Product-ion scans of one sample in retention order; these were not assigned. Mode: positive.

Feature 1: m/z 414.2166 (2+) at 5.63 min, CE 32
(72.0809,100) (88.0394,59) (370.7008,57) (187.1077,45) (403.2299,30) (532.2758,30) (168.1130,26) (414.2173,21) (514.2634,19) (169.0966,17)

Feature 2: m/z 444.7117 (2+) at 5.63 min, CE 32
(444.7115,100) (380.1904,34) (434.7096,15) (371.1828,14) (436.2068,12) (87.0552,11) (677.3619,10) (435.6920,9) (72.0808,9) (380.6912,9)

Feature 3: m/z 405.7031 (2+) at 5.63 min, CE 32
(405.7038,100) (279.1339,55) (532.2739,31) (72.0809,30) (201.1240,26) (251.1395,25) (403.2296,24) (341.1832,22) (261.1236,15) (152.0708,14)

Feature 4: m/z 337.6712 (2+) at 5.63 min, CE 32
(133.0607,100) (86.0965,55) (72.0808,46) (87.0552,37) (259.0925,35) (88.0394,32) (187.0722,26) (231.0959,23) (354.1684,22) (192.0334,18)

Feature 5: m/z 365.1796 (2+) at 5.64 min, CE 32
(70.0653,100) (72.0809,70) (171.1493,40) (501.2051,35) (532.2736,30) (229.1565,17) (403.2290,14) (387.1629,12) (88.0394,12) (199.1445,11)

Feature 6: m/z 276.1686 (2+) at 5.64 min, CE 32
(276.1689,100) (116.0708,53) (82.0653,46) (70.0652,30) (323.1813,23) (204.6409,21) (442.2808,21) (158.0569,19) (139.0867,17) (113.0211,17)

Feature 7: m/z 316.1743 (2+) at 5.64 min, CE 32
(72.0808,100) (403.2299,40) (201.1232,30) (532.2740,29) (116.0708,22) (129.1025,14) (86.0963,14) (173.1287,13) (229.1172,10) (274.1854,9)

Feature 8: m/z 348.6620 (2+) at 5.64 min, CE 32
(86.0967,100) (72.0809,94) (186.1232,59) (129.1024,52) (226.0802,49) (84.0444,42) (84.0810,40) (133.0614,31) (70.0653,23) (484.2857,23)

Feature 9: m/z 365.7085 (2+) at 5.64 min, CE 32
(70.0653,100) (72.0809,82) (171.1493,48) (501.2041,35) (532.2720,31) (229.1581,20) (403.2303,19) (199.1447,15) (88.0394,12) (387.1637,12)

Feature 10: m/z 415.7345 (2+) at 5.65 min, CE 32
(72.0810,100) (86.0967,82) (129.1027,49) (84.0442,37) (84.0804,36) (360.2248,36) (88.0391,35) (261.1550,32) (110.0715,31) (244.1284,24)

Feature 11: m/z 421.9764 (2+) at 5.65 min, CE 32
(186.1239,100) (72.0809,50) (631.3411,47) (214.1187,27) (403.2301,23) (532.2733,19) (169.0974,18) (141.1023,18) (88.0394,14) (127.0868,13)

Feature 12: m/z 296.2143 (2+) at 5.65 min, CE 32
(296.2144,100) (434.3113,28) (158.1177,21) (116.0707,17) (98.0964,9) (72.0808,6) (435.3164,6) (318.2281,5) (238.1726,5) (113.0597,4)

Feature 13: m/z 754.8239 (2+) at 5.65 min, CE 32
(754.8270,100) (110.0715,23) (129.1025,16) (673.7898,6) (163.0712,5) (661.2763,5) (1032.4227,5) (848.3690,5) (633.2814,4) (256.1463,4)

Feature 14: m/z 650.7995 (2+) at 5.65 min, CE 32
(650.8007,100) (201.1236,37) (110.0715,30) (536.7425,19) (185.1651,16) (479.2323,13) (593.2847,12) (641.7960,11) (253.0936,11) (421.7172,11)

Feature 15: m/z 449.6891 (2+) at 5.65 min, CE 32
(449.6902,100) (201.1233,46) (72.0808,45) (397.6870,34) (385.1671,30) (186.1244,27) (110.0716,26) (376.1639,25) (86.0967,21) (405.6593,20)

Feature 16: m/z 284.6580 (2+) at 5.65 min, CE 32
(86.0965,100) (156.0770,74) (110.0715,29) (455.2246,26) (188.0684,21) (269.1601,8) (456.2273,5) (159.0761,4)

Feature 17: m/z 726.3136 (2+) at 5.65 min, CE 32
(726.3195,100) (110.0715,36) (129.1024,36) (673.7935,10) (187.0712,9) (256.1447,7) (674.2933,7) (661.2725,7) (633.2793,6) (1032.4227,6)

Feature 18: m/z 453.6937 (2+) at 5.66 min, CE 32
(86.0966,100) (110.0712,90) (201.1232,78) (72.0809,46) (87.0555,44) (84.0810,44) (435.6819,43) (129.1022,41) (84.0441,31) (88.0392,30)

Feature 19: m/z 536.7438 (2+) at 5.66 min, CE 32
(536.7452,100) (110.0715,74) (421.7165,19) (253.0939,13) (84.0809,12) (129.1024,12) (86.0965,11) (528.2373,11) (590.3402,11) (527.7403,10)

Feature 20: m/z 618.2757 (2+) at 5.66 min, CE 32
(618.2679,100) (110.0715,61) (129.1026,52) (86.0964,32) (695.3451,15) (147.0770,14) (161.0923,13) (189.0874,11) (130.0501,11) (1032.4219,8)

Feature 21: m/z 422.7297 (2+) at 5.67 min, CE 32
(186.1235,100) (72.0810,52) (631.3428,47) (403.2352,29) (214.1194,20) (127.0873,19) (169.0959,18) (141.1023,16) (532.2684,16) (88.0394,12)

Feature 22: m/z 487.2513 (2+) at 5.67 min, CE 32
(186.1240,100) (760.3823,53) (72.0808,44) (214.1189,36) (532.2725,23) (661.3179,22) (141.1023,18) (169.0970,17) (761.3931,13) (88.0395,12)

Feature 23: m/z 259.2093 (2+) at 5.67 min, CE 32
(250.6959,100) (259.2097,96) (277.0858,41) (112.1123,35) (142.0178,34) (192.0335,30) (251.1976,29) (389.2788,24) (84.0808,22) (58.0654,22)

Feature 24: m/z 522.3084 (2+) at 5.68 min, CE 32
(522.3048,100) (129.1023,99) (513.7984,94) (513.3047,69) (84.0809,58) (204.1345,34) (514.2950,27) (196.1448,24) (86.0964,24) (84.0446,23)

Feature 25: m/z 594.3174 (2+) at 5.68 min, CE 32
(231.0979,100) (203.1028,93) (360.1404,59) (616.3420,47) (129.1025,45) (243.1413,32) (715.4122,28) (147.0766,28) (517.2732,28) (140.0708,26)

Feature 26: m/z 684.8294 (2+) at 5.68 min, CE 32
(684.8303,100) (110.0715,51) (643.2791,16) (611.7969,10) (956.4828,8) (129.1021,6) (869.4427,6) (676.3157,6) (136.0758,6) (938.4703,5)

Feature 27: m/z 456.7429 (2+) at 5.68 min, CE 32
(201.1235,100) (110.0715,71) (86.0965,60) (456.7434,47) (229.1184,19) (266.1611,15) (129.1025,15) (684.3719,13) (248.1589,11) (643.2820,10)

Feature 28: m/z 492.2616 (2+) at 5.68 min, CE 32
(201.1233,100) (110.0716,66) (492.2593,66) (86.0965,43) (129.1031,19) (755.4019,16) (378.2070,15) (229.1178,15) (266.1630,13) (84.0441,12)

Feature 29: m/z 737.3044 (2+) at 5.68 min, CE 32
(737.3120,100) (110.0714,29) (129.1025,19) (813.3288,10) (133.0613,7) (244.0940,6) (159.0912,5) (684.7927,5) (617.2783,5) (950.4061,4)

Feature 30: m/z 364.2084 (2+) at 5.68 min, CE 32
(342.2131,100) (274.0403,80) (307.0374,39) (234.0211,35) (442.2724,31) (342.7137,28) (116.0703,22) (275.0450,18) (155.1174,17) (197.1037,16)

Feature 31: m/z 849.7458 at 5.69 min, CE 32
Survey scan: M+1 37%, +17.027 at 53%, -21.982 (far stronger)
(138.0545,100) (84.0444,91) (110.0720,88) (129.1027,87) (86.0970,86) (72.0808,82) (302.7720,68) (101.0705,56) (165.7952,41)

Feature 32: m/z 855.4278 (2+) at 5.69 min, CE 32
(855.4180,100) (532.2750,17) (691.8126,12) (692.3204,7) (129.1025,5) (239.1500,5) (138.0550,4) (197.1286,4) (1382.6202,4) (846.4179,4)

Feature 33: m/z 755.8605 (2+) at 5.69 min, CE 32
(755.8568,100) (110.0716,33) (129.1024,20) (486.2545,8) (746.8461,6) (740.6692,5) (674.2990,5) (138.0551,4) (321.1747,3) (147.1153,3)

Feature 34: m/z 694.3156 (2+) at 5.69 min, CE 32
(110.0716,100) (129.1024,75) (201.1240,27) (185.1661,24) (101.0708,18) (130.0499,17) (580.2523,16) (136.0760,15) (168.0669,13) (689.0880,12)

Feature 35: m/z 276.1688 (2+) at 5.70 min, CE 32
(276.1691,100) (116.0706,45) (82.0650,41) (70.0653,27) (442.2792,20) (204.6395,17) (323.1819,17) (197.1046,14) (139.0867,12) (175.1158,10)

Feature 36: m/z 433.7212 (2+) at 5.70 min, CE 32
(201.1232,100) (70.0652,84) (86.0963,77) (110.0716,75) (536.7435,71) (241.1278,65) (112.0870,53) (304.1606,50) (416.1742,49) (173.1283,45)

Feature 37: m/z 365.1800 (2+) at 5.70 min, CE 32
(307.0369,100) (234.0207,96) (275.0472,52) (342.7167,44) (319.0377,27) (70.0650,21) (293.0585,21) (72.0806,17) (232.0420,15) (157.9910,14)

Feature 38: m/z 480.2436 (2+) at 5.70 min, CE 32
(186.1238,100) (72.0809,44) (532.2732,36) (214.1185,31) (746.3688,29) (169.0973,19) (141.1024,18) (647.2990,15) (127.0868,13) (88.0395,12)

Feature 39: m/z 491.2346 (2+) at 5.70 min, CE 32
(491.2344,100) (426.7128,11) (186.1239,10) (532.2731,6) (72.0809,6) (450.1967,5) (482.7226,4) (214.1186,4) (427.2153,3) (959.4824,3)

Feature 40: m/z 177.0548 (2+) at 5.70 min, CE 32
(84.9598,100) (130.9795,15) (132.9951,13) (100.9580,11) (102.9706,10) (148.9896,9) (91.0541,8) (158.9743,7) (90.9475,7) (72.9374,7)

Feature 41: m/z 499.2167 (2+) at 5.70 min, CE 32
(499.2174,100) (340.1581,43) (361.1690,37) (434.6956,21) (490.7074,15) (331.6454,13) (186.1238,13) (361.6679,12) (340.6586,12) (490.2122,12)

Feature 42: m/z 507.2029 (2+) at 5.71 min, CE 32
(507.2023,100) (186.1241,95) (455.1974,80) (72.0809,77) (433.6769,45) (433.2024,44) (369.1557,42) (214.1186,36) (498.1959,32) (455.6973,31)

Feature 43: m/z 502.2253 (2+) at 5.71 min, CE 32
(502.2244,100) (484.1915,17) (437.7035,14) (493.2130,11) (493.7113,10) (428.6976,9) (72.0809,9) (87.0552,8) (450.1980,7) (484.6913,7)

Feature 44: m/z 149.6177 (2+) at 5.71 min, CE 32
(84.9601,100) (105.9344,36) (121.0279,26) (57.7130,22) (103.0885,20) (244.8546,17) (77.7781,17) (139.3618,17) (78.9786,15)

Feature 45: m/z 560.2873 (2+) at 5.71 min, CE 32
(110.0715,100) (86.0964,69) (129.1023,45) (84.0809,37) (84.0444,28) (560.2859,28) (166.0616,15) (460.2833,14) (251.1500,12) (185.1663,11)

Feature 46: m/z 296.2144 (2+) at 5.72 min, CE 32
(299.0619,100) (296.2161,45) (250.1073,23) (283.0289,19) (281.0515,19) (434.3133,12) (116.0710,10) (158.1183,9) (120.0809,7) (265.0196,6)

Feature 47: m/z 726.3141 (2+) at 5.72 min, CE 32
(403.2307,100) (110.0716,80) (129.1027,56) (274.1855,37) (138.0560,24) (239.1517,21) (287.1384,19) (203.1041,17) (597.3454,16) (682.3332,15)

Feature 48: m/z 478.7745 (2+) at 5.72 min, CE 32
(478.7745,100) (129.1024,49) (84.0809,33) (204.1343,15) (275.1717,14) (130.0864,12) (147.1129,10) (240.1345,7) (102.0550,7) (186.1240,5)

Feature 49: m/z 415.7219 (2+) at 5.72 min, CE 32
(186.1239,100) (72.0809,55) (403.2300,53) (617.3261,34) (214.1186,26) (141.1023,21) (169.0973,21) (274.1872,18) (518.2573,17) (127.0868,17)

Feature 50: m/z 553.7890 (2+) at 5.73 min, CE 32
(553.7868,100) (84.0445,57) (488.2426,49) (86.0966,48) (110.0716,45) (101.0710,39) (268.1402,30) (545.2756,25) (488.7391,24) (405.1990,23)

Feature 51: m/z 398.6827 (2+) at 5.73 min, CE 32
(84.0444,100) (147.0766,81) (130.0503,74) (164.0823,74) (136.0873,55) (110.0714,51) (277.1656,31) (241.0805,29) (86.0968,26) (334.1806,25)

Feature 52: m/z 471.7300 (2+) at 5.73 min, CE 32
(72.0809,100) (187.1072,46) (428.2137,41) (88.0393,34) (532.2729,27) (186.1246,26) (471.7318,24) (86.0965,23) (110.0717,20) (169.0966,19)

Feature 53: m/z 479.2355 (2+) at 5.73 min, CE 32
(129.1024,100) (84.0809,70) (186.1240,52) (204.1345,32) (275.1715,27) (130.0865,25) (72.0809,24) (147.1131,22) (746.3698,20) (532.2729,17)

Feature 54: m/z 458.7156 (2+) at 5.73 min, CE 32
(110.0715,100) (201.1226,93) (86.0965,66) (202.1249,44) (129.1022,33) (203.1277,26) (84.0805,24) (70.0652,23) (195.0873,19) (111.0745,19)

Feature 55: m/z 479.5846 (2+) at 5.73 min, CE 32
(186.1238,100) (746.3702,51) (72.0808,48) (532.2723,41) (214.1183,35) (129.1026,22) (647.2902,22) (141.1023,21) (84.0811,19) (169.0973,19)

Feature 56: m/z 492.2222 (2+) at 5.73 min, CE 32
(427.2141,100) (186.1236,95) (72.0808,74) (483.2177,52) (110.0719,44) (533.2776,36) (214.1185,32) (70.0650,28) (427.7155,28) (156.0764,28)

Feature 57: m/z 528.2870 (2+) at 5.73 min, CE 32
(86.0965,100) (110.0715,88) (147.0766,54) (130.0501,52) (468.7494,48) (129.1024,31) (84.0445,31) (469.2504,22) (84.0809,22) (74.0601,21)

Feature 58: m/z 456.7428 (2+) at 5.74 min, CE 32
(201.1237,100) (110.0715,59) (86.0965,50) (456.7434,42) (229.1185,18) (684.3659,17) (129.1029,16) (266.1616,13) (70.0653,12) (248.1561,10)

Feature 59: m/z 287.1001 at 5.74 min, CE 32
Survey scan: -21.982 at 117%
(270.0721,100) (190.0743,88) (189.0731,68) (123.0542,57) (188.0684,56) (220.8839,34) (112.0881,32) (152.0319,30) (169.0582,29) (242.0837,26)

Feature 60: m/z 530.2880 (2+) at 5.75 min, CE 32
(203.1029,100) (231.0977,95) (129.1024,56) (360.1404,43) (243.1415,35) (488.2833,33) (140.0708,33) (226.1185,27) (147.0766,25) (389.2137,25)

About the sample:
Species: Homo sapiens
Instrument: Thermo Q Exactive HF-X Orbitrap
Study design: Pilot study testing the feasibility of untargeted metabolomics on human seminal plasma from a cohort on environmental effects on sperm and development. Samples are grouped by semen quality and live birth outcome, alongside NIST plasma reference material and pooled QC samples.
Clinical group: low semen quality
Material: seminal plasma
Birth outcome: Live birth
Sample: chromatography: Reversed phase; Acquity UPLC HSS T3 C18 (100 x 2.1mm, 1.8um); seminal quality: LSQ
Study: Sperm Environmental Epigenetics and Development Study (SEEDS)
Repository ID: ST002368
